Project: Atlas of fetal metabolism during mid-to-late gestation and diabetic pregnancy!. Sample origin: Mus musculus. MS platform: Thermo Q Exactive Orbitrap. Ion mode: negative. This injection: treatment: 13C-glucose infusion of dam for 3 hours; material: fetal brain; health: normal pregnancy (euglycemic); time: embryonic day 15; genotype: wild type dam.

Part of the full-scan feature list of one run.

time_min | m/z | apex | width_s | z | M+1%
10.10 | 271.057 | 1.2e5 | 16 | - | -
10.10 | 118.997 | 3.3e4 | 61 | - | -
10.10 | 333.028 | 3.0e4 | 19 | - | -
10.10 | 580.540 | 2.0e4 | 13 | - | -
10.10 | 747.071 | 1.9e4 | 13 | - | -
10.10 | 259.012 | 1.9e4 | 29 | - | -
10.10 | 618.539 | 1.7e4 | 13 | - | -
10.10 | 184.943 | 1.5e4 | 29 | - | -
10.16 | 254.981 | 1.3e5 | 23 | - | -
10.16 | 731.101 | 1.2e5 | 23 | 1 | 32
10.16 | 306.066 | 1.2e5 | 16 | 2 | 32
10.16 | 667.063 | 1.0e5 | 19 | 1 | 55
10.16 | 655.108 | 8.0e4 | 19 | - | -
10.16 | 318.093 | 7.8e4 | 19 | - | -
10.16 | 569.550 | 5.3e4 | 16 | 2 | 57
10.16 | 380.014 | 5.3e4 | 23 | - | -
10.16 | 649.096 | 5.0e4 | 19 | 1 | 36
10.16 | 753.083 | 4.0e4 | 23 | - | -
10.16 | 393.079 | 3.6e4 | 22 | - | -
10.16 | 200.985 | 3.5e4 | 29 | - | -
10.16 | 205.034 | 3.4e4 | 19 | - | -
10.16 | 822.230 | 3.3e4 | 13 | - | -
10.16 | 140.070 | 2.7e4 | 71 | - | -
10.16 | 329.027 | 2.3e4 | 19 | - | -
10.16 | 184.060 | 2.3e4 | 58 | - | -
10.16 | 70.348 | 2.2e4 | 13 | - | -
10.16 | 829.076 | 2.1e4 | 19 | - | -
10.16 | 671.078 | 1.7e4 | 16 | - | -
10.16 | 152.787 | 1.7e4 | 13 | - | -
10.16 | 223.009 | 1.6e4 | 16 | - | -
10.16 | 334.026 | 1.6e4 | 13 | - | -
10.16 | 304.061 | 1.5e4 | 13 | - | -
10.16 | 94.982 | 1.3e4 | 81 | - | -
10.21 | 588.073 | 2.4e5 | 19 | 1 | 20
10.21 | 535.083 | 2.3e5 | 23 | 2 | 48
10.21 | 353.004 | 2.1e5 | 16 | - | -
10.21 | 744.082 | 1.2e5 | 19 | 1 | 29
10.21 | 371.537 | 8.9e4 | 16 | 2 | 25
10.21 | 175.998 | 4.9e4 | 16 | - | -
10.21 | 275.088 | 4.6e4 | 13 | - | -
10.21 | 356.386 | 4.3e4 | 20 | 3 | 59
10.21 | 293.533 | 4.1e4 | 16 | - | -
10.21 | 209.975 | 2.5e4 | 16 | - | -
10.21 | 116.981 | 2.0e4 | 30 | - | -
10.26 | 204.998 | 2.2e5 | 29 | 1 | 7
10.26 | 262.953 | 1.4e5 | 13 | - | -
10.26 | 210.971 | 8.8e4 | 20 | - | -
10.26 | 288.949 | 8.4e4 | 16 | - | -
10.26 | 610.111 | 8.3e4 | 13 | - | -
10.26 | 304.078 | 5.9e4 | 13 | - | -
10.26 | 351.056 | 5.8e4 | 16 | - | -
10.26 | 714.243 | 5.3e4 | 16 | - | -
10.26 | 186.964 | 3.7e4 | 30 | - | -
10.26 | 287.953 | 2.4e4 | 13 | - | -
10.26 | 267.038 | 2.1e4 | 16 | - | -
10.26 | 248.023 | 1.9e4 | 30 | - | -
10.26 | 366.926 | 1.8e4 | 13 | - | -
10.26 | 270.938 | 1.8e4 | 13 | - | -
10.26 | 196.928 | 1.7e4 | 29 | - | -
10.26 | 184.926 | 1.6e4 | 123 | - | -
10.32 | 247.056 | 1.7e5 | 17 | 1 | 10
10.32 | 182.991 | 1.5e5 | 52 | - | -
10.32 | 246.061 | 1.4e5 | 17 | - | -
10.32 | 313.003 | 1.1e5 | 43 | - | -
10.32 | 201.135 | 9.8e4 | 23 | - | -
10.32 | 390.980 | 4.2e4 | 39 | - | -
10.32 | 244.952 | 4.1e4 | 17 | - | -
10.32 | 194.905 | 3.7e4 | 46 | - | -
10.32 | 229.046 | 3.6e4 | 17 | - | -
10.32 | 312.007 | 3.1e4 | 33 | - | -
10.32 | 228.050 | 2.3e4 | 14 | - | -
10.32 | 465.981 | 2.3e4 | 23 | - | -
10.32 | 274.056 | 1.7e4 | 24 | - | -
10.32 | 96.994 | 1.4e4 | 66 | - | -
10.37 | 183.027 | 1.7e5 | 44 | - | -
10.37 | 166.974 | 1.6e5 | 17 | - | -
10.37 | 401.049 | 1.6e5 | 17 | - | -
10.37 | 404.042 | 9.5e4 | 17 | - | -
10.37 | 395.087 | 5.5e4 | 20 | - | -
10.37 | 359.039 | 5.0e4 | 14 | - | -
10.37 | 96.948 | 4.1e4 | 17 | - | -
10.37 | 185.025 | 3.9e4 | 30 | - | -
10.37 | 253.914 | 3.7e4 | 14 | - | -
10.37 | 169.984 | 3.3e4 | 14 | - | -
10.37 | 339.026 | 1.8e4 | 14 | - | -
10.37 | 105.934 | 1.8e4 | 157 | - | -
10.37 | 96.953 | 1.6e4 | 14 | - | -
10.37 | 180.980 | 1.5e4 | 17 | - | -
10.43 | 264.942 | 2.0e5 | 14 | - | -
10.43 | 344.028 | 1.8e5 | 14 | - | -
10.43 | 348.902 | 1.6e5 | 20 | 1 | 21
10.43 | 216.918 | 1.1e5 | 24 | - | -
10.43 | 196.931 | 1.0e5 | 14 | - | -
10.43 | 96.948 | 1.0e5 | 10 | - | -
10.43 | 195.926 | 9.7e4 | 10 | - | -
10.43 | 298.024 | 8.9e4 | 36 | - | -
10.43 | 271.924 | 8.6e4 | 20 | - | -
10.43 | 96.933 | 8.5e4 | 14 | - | -
10.43 | 308.047 | 8.5e4 | 20 | - | -
10.43 | 158.933 | 8.3e4 | 24 | - | -
10.43 | 96.984 | 8.0e4 | 20 | - | -
10.43 | 272.921 | 7.5e4 | 20 | - | -
10.43 | 272.914 | 7.1e4 | 20 | - | -
10.43 | 254.903 | 6.4e4 | 20 | - | -
10.43 | 96.962 | 6.1e4 | 17 | - | -
10.43 | 97.958 | 6.0e4 | 17 | - | -
10.43 | 306.997 | 5.2e4 | 17 | - | -
10.43 | 330.891 | 5.1e4 | 14 | - | -
10.43 | 282.952 | 5.0e4 | 14 | - | -
10.43 | 232.883 | 4.8e4 | 14 | - | -
10.43 | 238.891 | 4.3e4 | 17 | - | -
10.43 | 238.900 | 3.8e4 | 20 | - | -
10.43 | 175.936 | 3.8e4 | 14 | - | -
10.43 | 218.904 | 3.7e4 | 14 | - | -
10.43 | 336.867 | 3.5e4 | 14 | - | -
10.43 | 152.916 | 3.3e4 | 21 | - | -
10.43 | 218.943 | 3.1e4 | 17 | - | -
10.43 | 134.915 | 3.0e4 | 17 | - | -
10.43 | 136.939 | 3.0e4 | 17 | - | -
10.43 | 296.921 | 3.0e4 | 17 | - | -
10.43 | 298.036 | 2.7e4 | 17 | - | -
10.43 | 79.956 | 2.6e4 | 24 | - | -
10.43 | 374.898 | 2.4e4 | 17 | - | -
10.43 | 182.941 | 2.3e4 | 30 | - | -
10.43 | 136.951 | 2.2e4 | 17 | - | -
10.43 | 224.905 | 2.1e4 | 21 | - | -
10.43 | 180.942 | 2.1e4 | 17 | - | -
10.43 | 96.945 | 1.8e4 | 14 | - | -
10.43 | 314.895 | 1.7e4 | 14 | - | -
10.43 | 236.911 | 1.6e4 | 14 | - | -
10.43 | 120.936 | 1.6e4 | 14 | - | -
10.43 | 250.144 | 1.5e4 | 460 | - | -
10.43 | 232.892 | 1.4e4 | 17 | - | -
10.49 | 288.987 | 2.0e5 | 24 | 1 | 26
10.49 | 182.926 | 2.8e4 | 24 | - | -
10.49 | 273.001 | 2.6e4 | 14 | - | -
10.49 | 96.963 | 2.0e4 | 14 | - | -
10.49 | 192.909 | 1.4e4 | 21 | - | -
10.54 | 94.992 | 5.9e4 | 53 | - | -
10.54 | 275.017 | 5.2e4 | 24 | - | -
10.54 | 254.990 | 4.4e4 | 17 | - | -
10.54 | 539.982 | 3.9e4 | 14 | - | -
10.54 | 336.015 | 2.3e4 | 17 | - | -
10.54 | 96.961 | 1.5e4 | 20 | - | -
10.54 | 171.076 | 1.3e4 | 66 | - | -
10.60 | 493.944 | 4.3e4 | 20 | - | -
10.60 | 220.504 | 3.6e4 | 23 | - | -
10.60 | 323.028 | 3.0e4 | 27 | - | -
10.60 | 486.973 | 2.9e4 | 20 | - | -
10.60 | 586.059 | 2.7e4 | 17 | - | -
10.60 | 180.520 | 2.6e4 | 27 | - | -
10.60 | 522.940 | 2.4e4 | 23 | - | -
10.60 | 542.927 | 2.3e4 | 27 | - | -
10.60 | 463.984 | 2.2e4 | 20 | - | -
10.60 | 273.464 | 2.1e4 | 20 | - | -
10.60 | 624.886 | 2.1e4 | 20 | - | -
10.66 | 130.021 | 1.8e5 | 17 | - | -
10.66 | 402.994 | 1.7e5 | 27 | 1 | 15
10.66 | 190.948 | 1.5e5 | 27 | - | -
10.66 | 176.018 | 1.5e5 | 20 | - | -
10.66 | 191.090 | 1.0e5 | 20 | - | -
10.66 | 131.025 | 8.6e4 | 14 | - | -
10.66 | 177.022 | 6.1e4 | 17 | - | -
10.66 | 191.951 | 5.8e4 | 34 | - | -
10.66 | 463.998 | 5.6e4 | 27 | - | -
10.66 | 371.973 | 5.5e4 | 23 | - | -
10.66 | 526.908 | 5.0e4 | 30 | 1 | 30
10.66 | 192.012 | 4.7e4 | 17 | - | -
10.66 | 193.015 | 4.6e4 | 17 | - | -
10.66 | 252.959 | 4.5e4 | 27 | - | -
10.66 | 520.906 | 3.9e4 | 20 | - | -
10.66 | 88.010 | 3.9e4 | 14 | - | -
10.66 | 191.054 | 3.7e4 | 27 | - | -
10.66 | 240.976 | 3.5e4 | 23 | - | -
10.66 | 290.967 | 3.4e4 | 17 | - | -
10.66 | 111.019 | 3.4e4 | 96 | - | -
10.66 | 487.977 | 2.2e4 | 20 | - | -
10.66 | 158.924 | 1.9e4 | 20 | - | -
10.66 | 236.173 | 1.7e4 | 87 | - | -
10.66 | 308.977 | 1.6e4 | 30 | - | -
10.72 | 112.011 | 2.5e5 | 27 | - | -
10.72 | 372.969 | 2.1e5 | 20 | 1 | 37
10.72 | 113.014 | 1.5e5 | 27 | - | -
10.72 | 296.999 | 1.3e5 | 24 | - | -
10.72 | 295.996 | 1.2e5 | 24 | - | -
10.72 | 87.007 | 1.1e5 | 37 | - | -
10.72 | 212.988 | 1.0e5 | 20 | - | -
10.72 | 230.999 | 8.9e4 | 27 | - | -
10.72 | 293.997 | 8.4e4 | 27 | 1 | 28
10.72 | 374.976 | 7.7e4 | 23 | 1 | 41
10.72 | 114.017 | 5.2e4 | 30 | - | -
10.72 | 298.003 | 5.0e4 | 24 | - | -
10.72 | 214.995 | 4.0e4 | 20 | - | -
10.72 | 214.004 | 3.8e4 | 27 | - | -
10.72 | 86.031 | 3.6e4 | 20 | - | -
10.72 | 213.992 | 3.6e4 | 24 | - | -
10.72 | 217.015 | 3.5e4 | 20 | - | -
10.72 | 606.075 | 3.5e4 | 20 | - | -
10.72 | 233.006 | 3.3e4 | 24 | - | -
10.72 | 232.002 | 3.0e4 | 24 | - | -
10.72 | 310.967 | 2.6e4 | 20 | - | -
10.72 | 610.088 | 2.5e4 | 17 | - | -
10.72 | 299.006 | 2.4e4 | 14 | - | -
10.72 | 450.947 | 2.2e4 | 17 | - | -
10.72 | 246.976 | 2.1e4 | 24 | - | -
10.72 | 89.014 | 1.7e4 | 20 | - | -
10.72 | 234.009 | 1.4e4 | 17 | - | -
10.72 | 392.902 | 1.3e4 | 14 | - | -
10.77 | 604.068 | 1.0e5 | 20 | 1 | 45
10.77 | 190.991 | 1.0e5 | 30 | - | -
10.77 | 213.001 | 9.6e4 | 27 | - | -
10.77 | 193.016 | 5.0e4 | 27 | - | -
10.77 | 192.013 | 4.8e4 | 30 | - | -
10.77 | 366.025 | 4.4e4 | 20 | - | -
10.77 | 215.008 | 4.0e4 | 27 | - | -
10.77 | 607.078 | 3.4e4 | 20 | 1 | 51
10.77 | 310.978 | 3.2e4 | 27 | - | -
10.77 | 226.953 | 2.1e4 | 555 | - | -
10.77 | 300.949 | 2.0e4 | 30 | - | -
10.77 | 542.888 | 1.7e4 | 17 | - | -
10.77 | 216.011 | 1.7e4 | 20 | - | -
10.77 | 301.531 | 1.6e4 | 13 | - | -
10.77 | 221.181 | 1.6e4 | 149 | - | -
10.77 | 235.986 | 1.4e4 | 23 | - | -
10.77 | 143.011 | 1.4e4 | 149 | - | -
10.77 | 236.989 | 1.4e4 | 20 | - | -
10.82 | 182.955 | 1.4e5 | 376 | - | -
10.82 | 262.056 | 1.2e5 | 20 | 1 | 13
10.82 | 182.987 | 7.2e4 | 30 | - | -
10.82 | 191.044 | 5.9e4 | 24 | - | -
10.82 | 184.952 | 4.2e4 | 122 | - | -
10.82 | 190.983 | 3.9e4 | 30 | - | -
10.82 | 88.010 | 3.4e4 | 24 | - | -
10.82 | 234.983 | 3.4e4 | 27 | - | -
10.82 | 191.036 | 3.3e4 | 27 | - | -
10.82 | 192.995 | 2.6e4 | 34 | - | -
10.82 | 252.981 | 2.6e4 | 30 | - | -
10.82 | 95.004 | 2.4e4 | 97 | - | -
10.82 | 193.051 | 2.3e4 | 23 | - | -
10.82 | 192.048 | 2.2e4 | 17 | - | -
10.82 | 526.925 | 2.0e4 | 37 | - | -
10.82 | 192.040 | 1.5e4 | 13 | - | -
10.82 | 193.006 | 1.4e4 | 27 | - | -
10.82 | 311.981 | 1.4e4 | 13 | - | -
10.88 | 78.958 | 1.4e5 | 72 | - | -
10.88 | 191.048 | 8.8e4 | 44 | - | -
10.88 | 341.998 | 5.9e4 | 31 | 1 | 38
10.88 | 404.130 | 3.8e4 | 17 | - | -
10.88 | 182.979 | 3.7e4 | 27 | - | -
10.88 | 192.051 | 3.5e4 | 41 | - | -
10.88 | 193.055 | 3.4e4 | 41 | - | -
10.88 | 191.000 | 3.3e4 | 20 | - | -
10.88 | 191.056 | 2.9e4 | 31 | - | -
10.88 | 191.040 | 2.6e4 | 20 | - | -
10.88 | 264.018 | 1.7e4 | 23 | - | -
10.88 | 332.960 | 1.6e4 | 34 | - | -
10.88 | 192.989 | 1.5e4 | 23 | - | -
10.94 | 175.024 | 8.7e4 | 31 | - | -
10.94 | 205.034 | 7.8e4 | 20 | - | -
10.94 | 345.008 | 6.0e4 | 31 | - | -
10.94 | 260.474 | 2.9e4 | 24 | - | -
10.94 | 244.046 | 2.8e4 | 23 | - | -
10.94 | 187.144 | 2.2e4 | 21 | - | -
10.94 | 356.897 | 1.4e4 | 66 | - | -
10.99 | 251.469 | 1.3e5 | 27 | 2 | 19
10.99 | 503.943 | 6.3e4 | 27 | - | -
10.99 | 249.144 | 5.6e4 | 21 | - | -
10.99 | 182.930 | 5.3e4 | 65 | - | -
10.99 | 525.018 | 3.5e4 | 21 | - | -
10.99 | 128.070 | 2.8e4 | 34 | - | -
10.99 | 264.975 | 2.7e4 | 27 | - | -
10.99 | 197.957 | 1.7e4 | 364 | - | -
10.99 | 237.091 | 1.5e4 | 461 | - | -
11.05 | 182.898 | 1.4e5 | 31 | - | -
11.05 | 286.067 | 5.4e4 | 17 | - | -
11.05 | 184.894 | 4.8e4 | 75 | - | -
11.05 | 326.060 | 4.8e4 | 17 | - | -
11.05 | 402.055 | 3.4e4 | 17 | - | -
11.05 | 338.048 | 3.4e4 | 27 | - | -
11.05 | 503.959 | 2.1e4 | 24 | - | -
11.11 | 182.938 | 1.1e5 | 21 | - | -
11.11 | 370.020 | 7.9e4 | 24 | - | -
11.11 | 189.124 | 4.8e4 | 24 | - | -
11.17 | 230.529 | 1.9e5 | 21 | 2 | 48
11.17 | 464.072 | 8.7e4 | 21 | 1 | 48
11.17 | 94.992 | 7.3e4 | 34 | - | -
11.17 | 231.532 | 6.0e4 | 21 | 2 | 47
11.17 | 484.048 | 5.5e4 | 21 | 1 | 50
11.17 | 248.023 | 5.0e4 | 27 | - | -
11.17 | 251.041 | 1.9e4 | 21 | - | -
11.17 | 486.054 | 1.9e4 | 17 | - | -
11.17 | 204.032 | 1.6e4 | 24 | - | -
11.17 | 249.026 | 1.6e4 | 24 | - | -
11.23 | 131.081 | 1.4e5 | 28 | 1 | 8
11.23 | 422.087 | 1.2e5 | 21 | 1 | 21
11.23 | 116.982 | 2.5e4 | 31 | - | -
11.28 | 136.961 | 4.0e4 | 212 | - | -
11.28 | 305.047 | 3.1e4 | 24 | - | -
11.28 | 161.008 | 2.6e4 | 17 | - | -
11.28 | 432.125 | 2.3e4 | 17 | - | -
11.28 | 247.963 | 1.8e4 | 14 | - | -
11.28 | 386.033 | 1.5e4 | 14 | - | -
11.34 | 182.936 | 1.4e5 | 38 | - | -
11.34 | 182.987 | 8.8e4 | 21 | - | -
11.34 | 159.893 | 2.8e4 | 35 | - | -
11.34 | 316.847 | 2.8e4 | 31 | - | -
11.34 | 94.969 | 2.3e4 | 62 | - | -
11.34 | 161.893 | 2.1e4 | 28 | - | -
11.34 | 401.991 | 1.6e4 | 17 | - | -
11.34 | 238.910 | 1.4e4 | 96 | - | -
11.40 | 240.870 | 2.1e5 | 28 | - | -
11.40 | 238.869 | 1.4e5 | 31 | - | -
11.40 | 237.870 | 1.3e5 | 31 | - | -
11.40 | 234.871 | 1.2e5 | 31 | - | -
11.40 | 239.871 | 8.5e4 | 31 | - | -
11.40 | 236.870 | 8.3e4 | 28 | - | -
11.40 | 158.943 | 8.1e4 | 100 | - | -
11.40 | 242.872 | 7.9e4 | 31 | - | -
11.40 | 318.847 | 4.3e4 | 24 | - | -
11.40 | 162.892 | 4.3e4 | 35 | - | -
11.40 | 160.891 | 3.4e4 | 31 | - | -
11.40 | 192.918 | 3.0e4 | 100 | - | -
11.40 | 315.848 | 2.8e4 | 28 | - | -
11.40 | 312.849 | 2.7e4 | 24 | - | -
11.40 | 156.894 | 2.6e4 | 31 | - | -
11.40 | 164.894 | 2.0e4 | 28 | - | -
11.40 | 317.847 | 2.0e4 | 24 | - | -
11.40 | 314.847 | 1.7e4 | 21 | - | -
11.40 | 320.850 | 1.5e4 | 21 | - | -
11.46 | 147.029 | 1.8e5 | 45 | 1 | 7
11.46 | 302.051 | 6.0e4 | 21 | - | -
11.46 | 360.970 | 4.5e4 | 58 | - | -
11.46 | 136.948 | 2.8e4 | 93 | - | -
11.46 | 208.934 | 2.1e4 | 66 | - | -
11.46 | 158.892 | 2.1e4 | 24 | - | -
11.46 | 139.006 | 2.0e4 | 93 | - | -
11.46 | 174.917 | 1.8e4 | 86 | - | -
11.46 | 260.892 | 1.7e4 | 86 | - | -
11.46 | 234.913 | 1.5e4 | 72 | - | -
11.51 | 182.991 | 1.4e5 | 52 | - | -
11.51 | 170.996 | 1.3e5 | 86 | - | -
11.51 | 182.895 | 7.9e4 | 24 | - | -
11.51 | 252.924 | 5.3e4 | 66 | - | -
11.51 | 601.008 | 4.9e4 | 18 | - | -
11.51 | 168.990 | 4.7e4 | 21 | - | -
11.51 | 411.089 | 3.4e4 | 73 | - | -
11.51 | 328.058 | 3.2e4 | 100 | - | -
11.51 | 404.130 | 2.8e4 | 14 | - | -
11.51 | 202.942 | 2.7e4 | 52 | - | -
11.51 | 330.901 | 1.6e4 | 42 | - | -
11.57 | 173.008 | 2.3e5 | 17 | - | -
11.57 | 196.928 | 3.6e4 | 93 | - | -
11.57 | 582.036 | 3.6e4 | 14 | 1 | 39
11.57 | 585.046 | 2.9e4 | 14 | - | -
11.57 | 229.953 | 2.4e4 | 59 | - | -
11.57 | 289.009 | 2.3e4 | 25 | - | -
11.57 | 497.064 | 2.2e4 | 14 | - | -
11.57 | 622.990 | 2.0e4 | 14 | - | -
11.57 | 187.119 | 1.9e4 | 24 | - | -
11.57 | 95.004 | 1.8e4 | 28 | - | -
11.63 | 236.921 | 1.9e4 | 86 | - | -
11.63 | 113.023 | 1.8e4 | 243 | - | -
11.69 | 543.950 | 1.3e5 | 28 | 1 | 30
11.69 | 159.113 | 1.1e5 | 28 | 1 | 10
11.69 | 271.472 | 6.8e4 | 28 | 2 | 28
11.69 | 184.930 | 3.2e4 | 24 | - | -
11.69 | 199.105 | 2.5e4 | 21 | - | -
11.69 | 343.062 | 2.1e4 | 69 | - | -
11.69 | 333.078 | 2.1e4 | 21 | - | -
11.69 | 243.096 | 1.9e4 | 21 | - | -
11.69 | 184.937 | 1.6e4 | 28 | - | -
11.69 | 116.911 | 1.5e4 | 31 | - | -
11.69 | 301.054 | 1.3e4 | 17 | - | -
11.74 | 279.072 | 2.6e4 | 24 | - | -
11.74 | 194.895 | 2.0e4 | 17 | - | -
11.74 | 565.931 | 1.9e4 | 31 | - | -
11.80 | 116.941 | 2.8e4 | 41 | - | -
11.80 | 116.923 | 2.3e4 | 17 | - | -
11.80 | 194.934 | 2.1e4 | 41 | - | -
11.86 | 183.029 | 1.5e5 | 83 | - | -
11.86 | 143.914 | 6.3e4 | 48 | - | -
11.86 | 258.920 | 4.2e4 | 99 | - | -
11.86 | 116.961 | 3.4e4 | 31 | - | -
11.86 | 182.979 | 3.1e4 | 38 | - | -
11.86 | 194.977 | 2.7e4 | 41 | - | -
11.86 | 95.004 | 2.6e4 | 152 | - | -
11.86 | 196.894 | 2.5e4 | 38 | - | -
11.92 | 350.860 | 7.7e4 | 41 | 1 | 27
11.92 | 140.964 | 6.6e4 | 80 | - | -
11.92 | 138.940 | 3.7e4 | 96 | - | -
11.92 | 138.909 | 2.5e4 | 38 | - | -
11.92 | 290.029 | 2.2e4 | 73 | - | -
11.92 | 264.908 | 2.1e4 | 80 | - | -
11.92 | 316.889 | 2.0e4 | 78 | - | -
11.92 | 176.894 | 1.9e4 | 44 | - | -
11.92 | 216.853 | 1.8e4 | 41 | - | -
11.92 | 214.939 | 1.8e4 | 83 | - | -
11.92 | 94.969 | 1.8e4 | 45 | - | -
11.92 | 258.891 | 1.6e4 | 56 | - | -
11.98 | 192.910 | 1.5e5 | 44 | - | -
